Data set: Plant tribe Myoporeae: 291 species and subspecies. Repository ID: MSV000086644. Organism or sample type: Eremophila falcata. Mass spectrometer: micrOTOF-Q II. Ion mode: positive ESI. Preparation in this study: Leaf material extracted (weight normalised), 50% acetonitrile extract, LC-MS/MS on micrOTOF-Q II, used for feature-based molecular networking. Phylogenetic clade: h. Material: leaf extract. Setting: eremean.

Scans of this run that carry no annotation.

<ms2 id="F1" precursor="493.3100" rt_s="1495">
<mass>81.073 109.103 110.105 119.089 161.134 177.090 189.121 269.185 285.190 286.187 287.203 288.206 299.222 367.226 447.330 448.337 475.316 476.331</mass>
<h>99 999 135 123 118 97 107 128 211 117 612 178 109 120 168 96 526 270</h>
</ms2>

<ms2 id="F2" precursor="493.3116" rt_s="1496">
<mass>81.068 95.089 107.088 109.101 119.085 161.092 161.132 162.138 177.094 189.125 285.182 287.201 288.203 379.253 447.328 448.394 475.319 476.346</mass>
<h>149 85 166 999 108 83 202 119 161 92 128 586 128 143 230 104 555 227</h>
</ms2>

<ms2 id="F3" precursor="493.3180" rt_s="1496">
<mass>81.072 105.071 109.102 110.105 161.132 177.094 285.184 287.202 288.204 339.193 349.194 379.250 379.302 380.276 429.303 447.323 475.317 476.337</mass>
<h>88 86 712 198 165 111 193 999 282 76 82 132 128 111 83 252 526 151</h>
</ms2>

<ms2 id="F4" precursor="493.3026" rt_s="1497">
<mass>93.071 109.100 161.134 189.129 285.180 287.201 288.201 299.210 311.199 313.183 321.223 379.261 380.283 447.329 448.327 457.316 475.319 476.315</mass>
<h>90 881 120 93 154 999 371 124 119 89 76 105 85 190 115 113 433 119</h>
</ms2>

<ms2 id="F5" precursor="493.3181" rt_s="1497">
<mass>67.056 81.065 109.102 119.081 149.131 161.136 283.167 285.182 286.194 287.198 288.204 299.198 379.262 380.272 380.321 447.322 475.320 476.332</mass>
<h>74 59 961 64 65 178 67 94 89 999 170 155 163 63 114 245 441 270</h>
</ms2>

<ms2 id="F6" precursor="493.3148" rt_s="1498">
<mass>105.071 109.101 110.104 119.088 161.133 215.105 285.177 287.203 288.199 299.196 339.198 379.272 380.283 447.327 448.324 475.329 476.330 477.325</mass>
<h>94 999 135 73 89 70 85 923 290 139 86 160 70 173 91 371 122 80</h>
</ms2>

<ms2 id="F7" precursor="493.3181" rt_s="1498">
<mass>81.069 105.069 109.101 110.104 149.130 161.133 189.133 205.115 285.192 287.203 288.207 299.209 311.201 379.266 447.329 448.339 475.320 476.331</mass>
<h>73 110 999 102 98 162 73 77 226 915 183 103 114 141 167 163 483 109</h>
</ms2>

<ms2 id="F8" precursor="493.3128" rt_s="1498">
<mass>67.054 81.068 105.072 109.102 110.100 161.098 161.133 191.120 269.180 285.189 286.228 287.202 288.203 379.264 447.323 448.329 475.323 476.314</mass>
<h>73 84 160 752 96 77 128 71 67 102 75 999 251 163 204 142 393 188</h>
</ms2>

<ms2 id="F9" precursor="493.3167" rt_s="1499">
<mass>105.067 109.101 110.104 161.133 205.082 229.160 285.190 286.177 287.203 288.205 299.196 300.224 311.204 379.266 447.317 448.313 475.320 476.316</mass>
<h>84 958 82 141 102 73 146 85 999 249 115 75 122 143 210 105 440 140</h>
</ms2>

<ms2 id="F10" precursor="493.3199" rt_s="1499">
<mass>67.054 81.071 95.083 105.072 107.083 109.102 119.083 161.134 285.187 287.201 288.207 299.221 300.198 379.262 447.318 475.318 476.320 476.367</mass>
<h>78 106 71 91 65 585 81 221 209 999 162 81 78 138 149 237 135 120</h>
</ms2>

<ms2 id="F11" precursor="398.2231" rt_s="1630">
<mass>349.498</mass>
<h>999</h>
</ms2>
